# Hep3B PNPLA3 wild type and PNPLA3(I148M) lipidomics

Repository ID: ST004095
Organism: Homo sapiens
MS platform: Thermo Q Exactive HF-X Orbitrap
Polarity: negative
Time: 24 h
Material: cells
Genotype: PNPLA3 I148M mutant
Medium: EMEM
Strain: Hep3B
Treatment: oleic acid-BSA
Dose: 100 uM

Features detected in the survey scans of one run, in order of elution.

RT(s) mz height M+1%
630 849.5623 1.1e5 -
630 839.6155 8.0e4 -
630 264.9343 5.5e4 -
631 859.5857 2.0e5 63
631 878.5768 1.0e5 -
631 773.1495 1.0e5 -
632 909.5069 2.5e5 59
632 903.4913 2.0e5 -
632 773.9326 1.1e5 -
632 830.5946 9.6e4 -
632 767.3005 9.5e4 -
632 221.1542 9.4e4 -
633 811.5814 2.2e5 48
633 481.4622 1.1e5 -
634 214.3987 2.4e5 -
634 833.6017 1.1e5 -
634 1013.4979 9.1e4 -
636 1586.1027 1.6e5 101
636 748.1872 1.4e5 -
637 741.6450 3.1e5 -
637 861.5446 2.4e5 59
637 214.4027 2.1e5 -
637 742.6326 2.0e5 -
637 764.5550 1.9e5 -
637 748.6694 1.1e5 -
637 892.4890 8.6e4 -
638 1518.1189 2.9e5 94
638 747.2047 2.8e5 -
638 737.5368 2.4e5 51
638 748.4890 2.1e5 -
638 732.6248 1.7e5 -
638 820.5702 1.3e5 -
638 794.5558 1.0e5 -
639 831.5270 1.5e5 -
639 221.1541 7.6e4 -
639 730.5811 7.2e4 -
640 772.5132 2.1e5 -
640 945.5101 1.6e5 -
640 1511.0894 1.2e5 -
641 570.4652 1.2e5 -
641 1027.2535 8.7e4 -
641 952.5303 8.4e4 -
641 344.9787 6.4e4 -
641 236.1050 1.0e5 -
642 1553.1240 1.1e5 105
642 1025.2527 7.4e4 -
643 597.4846 1.7e5 -
643 800.6121 1.7e5 -
643 482.3357 8.9e4 -
643 859.5855 8.2e4 -
643 294.1792 7.1e4 -
644 815.6500 3.3e5 55
644 843.5925 1.9e5 75
644 666.5318 9.9e4 -
644 210.8834 9.6e4 -
644 228.9052 4.9e4 -
645 918.5481 2.7e5 55
645 727.6444 1.8e5 -
645 831.6468 1.4e5 62
645 977.7653 1.3e5 58
645 699.6159 1.2e5 -
645 1070.6834 1.1e5 -
646 264.9342 2.3e5 -
646 267.0097 1.0e5 -
646 315.2538 1.0e5 -
646 313.2382 9.3e4 -
646 204.0408 8.5e4 -
646 383.3527 8.4e4 -
646 728.6029 7.2e4 -
646 212.8812 6.6e4 -
646 1485.2042 5.6e4 118
647 806.5351 3.0e5 53
647 859.5335 2.6e5 -
647 701.5839 2.6e5 -
647 479.3510 2.6e5 -
647 433.3294 2.3e5 -
647 796.5137 2.2e5 -
647 485.2729 2.0e5 44
647 761.5296 1.8e5 -
647 553.3372 1.7e5 -
647 504.3539 1.6e5 -
647 411.3841 1.4e5 34
647 242.1759 1.4e5 -
647 206.9721 1.4e5 -
647 914.5759 1.3e5 -
647 502.2708 9.8e4 -
647 230.9555 8.9e4 -
647 545.3456 8.5e4 -
647 441.3946 7.5e4 -
647 730.6570 7.4e4 -
647 421.2263 7.1e4 -
647 311.2227 7.1e4 -
647 299.2590 7.0e4 -
647 440.4192 7.0e4 -
647 212.9105 5.6e4 -
647 269.2122 4.5e4 -
648 475.3598 3.0e5 35
648 722.6161 2.9e5 -
648 531.3494 2.9e5 37
648 511.3254 2.7e5 30
648 325.1839 2.6e5 -
648 797.5347 1.8e5 54
648 232.9862 1.6e5 -
648 711.6528 1.6e5 -
648 501.2675 1.5e5 -
648 242.9431 1.4e5 -
648 339.1997 1.3e5 -
648 265.1477 1.1e5 -
648 771.5178 8.9e4 -
648 489.3560 8.9e4 -
648 285.9083 8.4e4 -
648 478.3550 8.1e4 -
648 220.8770 6.5e4 -
648 248.8864 5.2e4 -
648 250.1089 3.9e4 -
649 557.2284 3.3e5 42
649 726.5083 3.1e5 49
649 781.6317 2.9e5 -
649 483.4414 2.0e5 -
649 467.4467 1.8e5 -
649 743.5946 1.7e5 -
649 297.1621 1.5e5 -
649 517.2624 1.4e5 -
649 226.9655 1.4e5 -
649 329.2331 1.3e5 -
649 727.5999 1.2e5 -
649 495.4780 9.0e4 -
649 530.3533 9.0e4 -
649 773.6411 8.6e4 -
649 748.5285 7.6e4 -
649 219.8781 3.9e4 -
650 735.5813 2.6e5 45
650 1456.0584 2.0e5 82
650 397.3683 1.7e5 -
650 425.3998 1.7e5 -
650 721.5857 1.6e5 -
650 1453.0953 1.4e5 110
650 579.3131 1.3e5 -
650 1488.1658 1.1e5 -
650 519.3473 1.1e5 -
650 761.6040 9.3e4 102
650 297.2432 8.5e4 -
650 743.6321 8.5e4 -
650 1556.0869 7.8e4 -
650 736.4960 7.6e4 -
650 503.3718 7.6e4 -
650 310.9306 5.9e4 -
650 734.5347 2.4e5 68
650 455.4103 2.1e5 -
650 830.5987 2.0e5 43
650 606.5105 1.9e5 52
650 439.4152 1.8e5 -
650 762.1272 1.7e5 -
650 297.1526 1.5e5 -
650 864.5548 1.5e5 -
650 453.4310 1.5e5 45
650 850.6248 1.4e5 -
650 822.5295 1.1e5 -
650 715.6125 9.2e4 -
651 691.5117 3.1e5 -
651 723.6215 1.5e5 -
651 474.2857 1.4e5 -
651 1447.1250 1.4e5 94
651 1594.0819 1.4e5 81
651 1465.0743 1.3e5 -
651 762.8884 1.3e5 -
651 877.5399 6.9e4 -
651 269.1309 6.2e4 -
651 236.1049 6.2e4 -
652 815.6038 3.1e5 -
652 944.5629 2.9e5 -
652 769.5710 2.6e5 -
652 481.3320 2.5e5 -
652 674.4977 2.4e5 -
652 898.4816 2.4e5 43
652 750.6083 1.6e5 -
653 1526.0205 1.4e5 100
653 1582.1034 1.2e5 94
654 880.4878 1.1e5 -
654 221.1545 7.3e4 -
655 768.6820 1.3e5 -
656 1482.0736 3.1e5 78
656 1552.0374 2.2e5 99
656 713.5602 1.8e5 -
656 756.4074 1.0e5 -
656 841.5678 7.2e4 -
657 879.5848 2.5e5 -
657 302.8283 1.4e5 -
658 702.5870 1.3e5 -
658 924.4993 2.6e5 -
658 740.5104 1.1e5 -
659 788.1370 2.6e5 53
660 918.4816 3.4e5 48
660 789.4588 2.1e5 -
660 902.5098 2.1e5 -
660 796.0318 1.8e5 -
660 783.1000 1.4e5 -
660 872.4839 1.4e5 -
661 782.1115 3.1e5 -
661 1588.0533 1.6e5 -
662 1570.0833 1.9e5 113
663 685.4814 2.4e5 -
663 1546.0830 2.3e5 99
663 720.4974 2.3e5 62
665 912.5199 2.1e5 -
665 1576.0755 1.8e5 108
665 890.5260 1.4e5 -
666 770.2772 3.3e5 -
666 782.8886 3.2e5 -
666 746.5134 3.1e5 -
666 767.5431 2.3e5 -
666 907.5073 1.6e5 -
666 783.9069 1.6e5 -
666 302.8318 1.3e5 -
667 439.4153 1.9e5 -
667 793.5337 1.8e5 64
667 771.2661 1.4e5 -
667 483.4414 9.6e4 -
668 777.9458 1.8e5 -
669 758.5346 2.7e5 -
670 906.5024 3.1e5 -
670 1420.0372 1.8e5 -
670 411.3837 1.0e5 -
672 787.5498 2.0e5 -
672 467.4466 1.4e5 -
673 793.5592 2.7e5 -
673 1592.0887 2.3e5 -
673 1567.0728 1.9e5 -
673 809.2293 1.7e5 -
673 200.6449 1.7e5 -
674 1602.0811 1.9e5 -
674 711.4961 1.7e5 -
675 814.5378 1.4e5 -
676 689.5598 2.5e5 -
676 1546.0818 2.4e5 123
676 932.5172 2.2e5 -
676 1446.0520 2.0e5 -
676 248.9728 1.6e5 -
676 856.5847 1.5e5 -
676 1566.0730 1.4e5 -
677 1470.0520 3.5e5 141
677 200.6400 1.8e5 -
677 522.4890 1.8e5 -
678 1478.0223 2.8e5 -
678 1601.0630 2.0e5 -
678 760.4717 1.9e5 -
678 868.4658 1.7e5 -
678 744.3947 1.7e5 -
678 810.2442 1.1e5 -
679 802.1483 2.0e5 -
679 795.9748 2.0e5 -
679 1572.0995 1.9e5 112
680 1626.0633 2.3e5 -
681 311.1684 3.3e5 -
682 221.3934 2.3e5 -
682 325.1839 2.0e5 -
683 221.3871 3.4e5 -
683 1526.0411 3.1e5 54
683 878.9068 2.5e5 -
683 221.6384 2.1e5 -
683 302.8298 2.1e5 -
683 222.8775 2.0e5 -
683 229.9367 1.8e5 -
684 894.2974 3.1e5 -
684 1617.0924 3.0e5 -
684 232.9311 2.2e5 -
685 1674.0751 2.9e5 -
685 1015.5072 2.9e5 -
685 1480.0376 2.5e5 101
685 1601.0637 2.4e5 -
685 765.9195 2.4e5 -
685 878.5117 1.9e5 -
685 220.8769 1.4e5 -
685 481.3320 1.9e5 -
685 727.6460 1.6e5 -
685 226.9781 1.6e5 -
685 339.1996 1.4e5 -
686 1552.0513 3.1e5 111
686 299.9188 3.0e5 -
686 1548.0997 3.0e5 -
686 848.5444 1.8e5 -
687 806.5723 2.1e5 -
687 1518.0750 1.5e5 -
688 473.2820 1.9e5 -
688 467.4466 1.4e5 -
688 1299.7763 1.3e5 -
689 762.5963 3.3e5 -
689 1549.1027 2.9e5 -
689 214.3986 2.6e5 -
689 1544.0877 2.4e5 -
689 815.5057 1.9e5 -
689 244.9851 1.3e5 -
689 773.5747 1.1e5 -
690 783.4994 2.2e5 -
690 1570.1039 2.1e5 60
690 1586.1343 1.6e5 115
690 397.3684 1.0e5 -
690 594.5097 9.0e4 -
690 455.4104 8.5e4 -
690 828.1288 7.5e4 -
691 854.5144 1.9e5 -
691 439.4155 1.7e5 -
691 1574.1153 1.2e5 -
691 207.1442 8.0e4 -
691 920.5625 8.0e4 -
692 834.5672 1.6e5 -
692 849.5498 1.2e5 -
692 872.5544 1.2e5 -
692 958.5330 1.0e5 -
692 821.6674 9.5e4 -
692 809.2296 8.4e4 -
693 938.5355 1.4e5 -
693 1473.0706 1.3e5 -
693 850.4843 9.9e4 -
693 844.4657 9.3e4 -
693 835.5706 1.6e5 -
693 1499.0871 1.5e5 61
693 214.1345 1.5e5 -
693 775.5969 1.3e5 -
693 814.5595 1.1e5 -
693 1613.1519 9.2e4 -
693 819.5513 8.9e4 -
694 1529.0577 7.4e4 -
694 782.6381 7.2e4 -
694 662.4971 6.8e4 -
694 859.5861 6.7e4 -
694 856.5117 5.4e4 -
695 743.5949 1.2e5 -
695 407.1685 6.4e4 -
695 271.2278 5.5e4 -
696 878.5155 1.9e5 49
696 1568.0850 1.2e5 104
696 723.4962 7.3e4 -
696 224.8797 6.2e4 -
696 474.2858 5.8e4 -
697 841.5212 2.3e5 53
697 1594.1031 1.2e5 97
697 964.5508 1.0e5 -
697 294.1792 8.0e4 -
697 1531.0892 7.7e4 -
697 812.5804 7.1e4 -
697 815.6463 7.0e4 -
697 482.3350 5.3e4 -
697 711.6522 5.1e4 -
698 876.4992 2.4e5 54
698 870.4821 2.0e5 65
698 1482.0549 1.8e5 67
698 1525.1030 1.5e5 77
698 770.5717 1.0e5 -
698 795.6347 9.8e4 -
698 734.6866 7.7e4 -
698 1592.0804 7.6e4 100
698 757.6465 7.6e4 -
698 843.5911 7.4e4 -
698 1554.0626 6.4e4 -
698 426.4033 6.3e4 -
698 329.2332 4.5e4 -
699 777.6334 3.0e5 -
699 735.5813 1.8e5 58
699 860.5838 1.5e5 37
699 900.4985 1.4e5 39
699 440.4189 7.3e4 -
699 329.0323 6.6e4 -
700 814.5009 1.2e5 40
700 740.8860 9.0e4 -
700 944.4865 8.6e4 -
700 295.2275 4.4e4 -
700 727.6009 8.2e4 -
700 1506.0597 7.6e4 -
700 313.2384 7.2e4 -
700 248.9526 5.4e4 -
700 841.6246 4.9e4 -
700 243.1598 4.2e4 -
701 726.5085 1.8e5 53
701 236.1051 7.9e4 -
701 1494.1291 6.2e4 -
701 828.1342 4.3e4 -
701 645.1500 4.3e4 -
703 864.5775 1.7e5 -
703 509.4936 6.3e4 -
703 773.5759 5.4e4 -
704 881.5632 7.6e4 -
704 1529.1477 6.4e4 -
705 215.0919 3.7e4 -
706 214.4016 1.4e5 -
706 758.5789 6.5e4 -
706 798.1958 6.1e4 -
707 1555.1639 1.1e5 88
707 995.5489 8.7e4 45
707 1612.1517 7.1e4 -
707 297.1622 5.8e4 -
707 1618.1952 5.5e4 -
707 212.9645 4.2e4 -
708 1550.2083 3.0e5 80
708 933.5788 2.8e5 50
708 824.5446 2.6e5 -
708 927.5637 1.9e5 53
708 1581.1803 1.4e5 104
708 734.5343 1.1e5 37
708 911.5831 8.8e4 -
